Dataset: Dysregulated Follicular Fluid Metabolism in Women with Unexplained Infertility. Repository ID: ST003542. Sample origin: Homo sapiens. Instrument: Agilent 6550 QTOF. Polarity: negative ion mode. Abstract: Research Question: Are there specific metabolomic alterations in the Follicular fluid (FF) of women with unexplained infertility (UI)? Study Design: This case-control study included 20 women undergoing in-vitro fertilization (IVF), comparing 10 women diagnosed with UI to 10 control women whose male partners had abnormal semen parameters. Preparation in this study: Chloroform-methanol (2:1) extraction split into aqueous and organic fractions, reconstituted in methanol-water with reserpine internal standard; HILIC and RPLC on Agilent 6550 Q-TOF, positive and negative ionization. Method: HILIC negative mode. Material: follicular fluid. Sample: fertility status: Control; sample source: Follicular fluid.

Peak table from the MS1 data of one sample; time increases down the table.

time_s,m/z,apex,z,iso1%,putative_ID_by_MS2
1062,222.8420,2.0e3,-,-,
1063,217.8478,2.2e3,-,-,
1076,257.0686,1.2e3,-,-,
1076,128.8912,1.2e3,-,-,
1077,154.9265,1.1e3,-,-,
1083,312.8772,1.4e3,-,-,
1086,128.8898,1.6e3,-,-,
1088,258.8151,1.7e3,-,-,
1097,256.8198,1.5e3,-,-,
1099,184.9487,1.4e3,-,-,
1107,184.9464,1.3e3,-,-,
1107,141.8895,1.2e3,-,-,
1115,148.8619,3.7e3,-,-,
1118,144.8682,1.0e4,-,-,
1118,130.8876,1.5e3,-,-,
1126,158.9766,1.4e3,-,-,
1131,184.9493,1.4e3,-,-,
1131,258.8189,1.3e3,-,-,
1132,263.8521,1.1e3,-,-,
1133,230.9548,1.4e3,-,-,
1135,146.8651,9.5e3,-,-,
1144,178.9756,2.1e3,-,-,
1145,312.8793,6.5e3,-,-,
1145,314.8773,4.8e3,-,-,
1145,310.8784,2.8e3,-,-,
1145,311.8802,2.0e3,-,-,
1145,313.8774,1.8e3,-,-,
1145,316.8752,1.7e3,-,-,
1146,136.8643,1.5e3,-,-,
1148,207.9306,1.6e3,-,-,
1152,163.8418,1.9e3,-,-,
1153,124.8897,1.5e3,-,-,
1154,245.0915,5.8e4,1,15,C13H13N2O3-
1154,203.0805,4.3e3,1,20,
1154,215.8670,1.4e3,-,-,
1155,415.6446,1.6e3,-,-,
1156,303.0492,4.8e3,-,-,
1156,343.0678,1.5e3,-,-,
1157,154.9274,3.0e3,-,-,
1157,115.0014,2.6e3,-,-,
1157,201.1015,2.1e3,-,-,
1157,206.8689,1.2e3,-,-,
1160,116.0345,2.9e3,-,-,
1161,133.0119,1.0e4,-,-,
1161,305.0471,1.6e3,-,-,
1164,354.9918,1.4e3,-,-,
1164,169.8325,1.3e3,-,-,
1166,365.0415,1.4e3,-,-,
1166,209.8327,1.2e3,-,-,
1167,170.8920,1.3e3,-,-,
1169,116.0490,2.3e3,1,16,
1169,180.9723,1.2e3,-,-,
1171,247.0971,1.2e3,-,-,
1175,179.8396,1.2e3,-,-,
1176,207.9302,1.3e3,-,-,
1182,365.0442,1.4e3,-,-,
1183,314.8786,1.3e3,-,-,
1187,135.9004,1.2e3,-,-,
1199,116.0490,1.8e3,-,-,
1200,209.8321,1.2e3,-,-,
1201,203.7976,1.8e3,-,-,
1201,409.6541,1.2e3,-,-,
1206,181.8964,1.3e3,-,-,
1207,365.0482,1.2e3,-,-,
1213,413.6472,2.2e3,-,-,
1229,116.0347,1.3e3,-,-,
1229,317.0562,1.3e3,-,-,
1240,411.6503,2.2e3,-,-,
1245,206.8681,1.2e3,-,-,
1251,186.8672,1.4e3,-,-,
1267,114.9995,1.2e3,-,-,
1275,633.0835,4.8e3,-,-,
1287,207.9293,1.4e3,-,-,
1298,177.8432,1.2e3,-,-,
1300,166.9213,1.3e3,-,-,
1321,731.0850,1.3e3,-,-,
1328,220.8459,1.2e3,-,-,
1338,677.0507,1.3e3,-,-,
1342,731.0957,2.0e3,-,-,
1368,223.8333,2.4e3,-,-,
